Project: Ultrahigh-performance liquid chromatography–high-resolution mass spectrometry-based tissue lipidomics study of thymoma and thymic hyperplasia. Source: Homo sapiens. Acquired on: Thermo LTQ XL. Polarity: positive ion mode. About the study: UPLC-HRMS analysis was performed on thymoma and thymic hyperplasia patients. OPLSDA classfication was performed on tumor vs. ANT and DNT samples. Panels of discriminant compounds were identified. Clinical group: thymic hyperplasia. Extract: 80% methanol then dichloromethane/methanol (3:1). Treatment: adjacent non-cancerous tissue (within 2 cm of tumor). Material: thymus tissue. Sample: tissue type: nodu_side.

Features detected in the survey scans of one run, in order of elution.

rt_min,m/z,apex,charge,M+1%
9.53,786.488,1.7e4,1,37
9.53,786.413,1.1e4,1,53
9.53,786.388,7.2e3,2,97
9.53,786.322,6.1e3,-,-
9.53,787.830,5.6e3,-,-
9.53,786.182,4.6e3,-,-
9.53,787.889,4.6e3,-,-
9.53,786.158,4.1e3,1,80
9.54,790.607,1.9e4,-,-
9.54,196.652,1.8e4,2,22
9.54,786.281,8.5e3,-,-
9.54,787.470,7.2e3,-,-
9.54,786.356,7.1e3,2,83
9.54,786.313,6.7e3,-,-
9.54,789.166,6.0e3,-,-
9.54,786.263,5.7e3,2,132
9.54,786.173,5.4e3,1,77
9.54,971.557,4.6e3,-,-
9.54,787.018,4.5e3,-,-
9.54,787.919,3.7e3,3,84
9.56,786.700,2.0e4,1,52
9.56,592.564,1.5e4,1,43
9.56,196.903,8.5e3,-,-
9.56,786.212,5.2e3,-,-
9.56,750.587,5.0e3,-,-
9.56,787.451,4.6e3,2,57
9.58,787.040,4.1e3,3,112
9.59,786.657,2.5e4,-,-
9.59,787.490,9.6e3,-,-
9.59,788.799,6.3e3,-,-
9.59,761.606,4.5e3,-,-
9.59,746.624,3.9e3,-,-
9.61,786.682,2.5e4,1,49
9.61,196.809,1.4e4,-,-
9.61,786.472,1.3e4,-,-
9.61,786.372,8.6e3,2,54
9.61,550.626,5.9e3,-,-
9.61,429.179,5.4e3,-,-
9.61,787.408,5.0e3,-,-
9.62,786.739,1.0e4,-,-
9.62,718.507,9.6e3,1,44
9.62,794.743,6.2e3,-,-
9.62,764.598,5.1e3,-,-
9.64,660.554,8.5e3,-,-
9.64,740.519,8.1e3,1,49
9.64,786.917,6.1e3,-,-
9.64,564.544,6.0e3,-,-
9.66,577.483,9.1e3,1,43
9.66,627.514,6.7e3,-,-
9.66,786.801,6.4e3,-,-
9.66,786.905,4.6e3,-,-
9.66,196.154,4.1e3,-,-
9.67,809.649,4.4e4,1,48
9.67,749.587,3.1e4,-,-
9.67,728.601,1.3e4,1,42
9.67,196.813,1.2e4,-,-
9.67,745.619,1.0e4,-,-
9.67,198.692,8.1e3,-,-
9.67,751.603,7.2e3,-,-
9.67,794.759,5.0e3,-,-
9.67,192.141,5.0e3,-,-
9.67,627.493,4.9e3,-,-
9.67,824.613,4.8e3,-,-
9.67,806.507,3.9e3,-,-
9.67,637.558,3.8e3,-,-
9.69,787.643,2.0e4,-,-
9.69,658.538,1.9e4,1,38
9.69,609.602,5.7e3,-,-
9.70,686.570,2.4e4,-,-
9.70,790.531,1.3e4,1,50
9.70,972.493,7.1e3,-,-
9.70,429.182,4.8e3,-,-
9.70,814.609,4.2e3,-,-
9.70,787.697,4.0e3,-,-
9.70,834.503,3.8e3,1,68
9.72,768.531,2.5e4,1,55
9.72,196.810,1.2e4,-,-
9.72,718.515,1.1e4,1,41
9.72,768.490,7.3e3,1,50
9.72,585.591,7.3e3,-,-
9.72,820.617,5.5e3,-,-
9.74,768.582,2.3e4,1,47
9.74,540.533,1.7e4,1,42
9.74,750.601,1.3e4,-,-
9.74,768.600,1.0e4,1,43
9.74,718.563,1.0e4,-,-
9.74,578.497,4.4e3,-,-
9.74,768.657,4.0e3,-,-
9.75,786.559,2.3e4,-,-
9.75,687.573,1.2e4,-,-
9.75,884.519,9.2e3,1,44
9.75,769.518,7.6e3,-,-
9.75,856.524,6.5e3,1,43
9.75,146.165,6.5e3,-,-
9.75,797.574,5.9e3,-,-
9.75,198.696,4.6e3,-,-
9.75,973.497,3.9e3,-,-
9.77,883.606,4.6e3,-,-
9.77,661.558,3.9e3,-,-
9.79,644.596,1.3e4,1,38
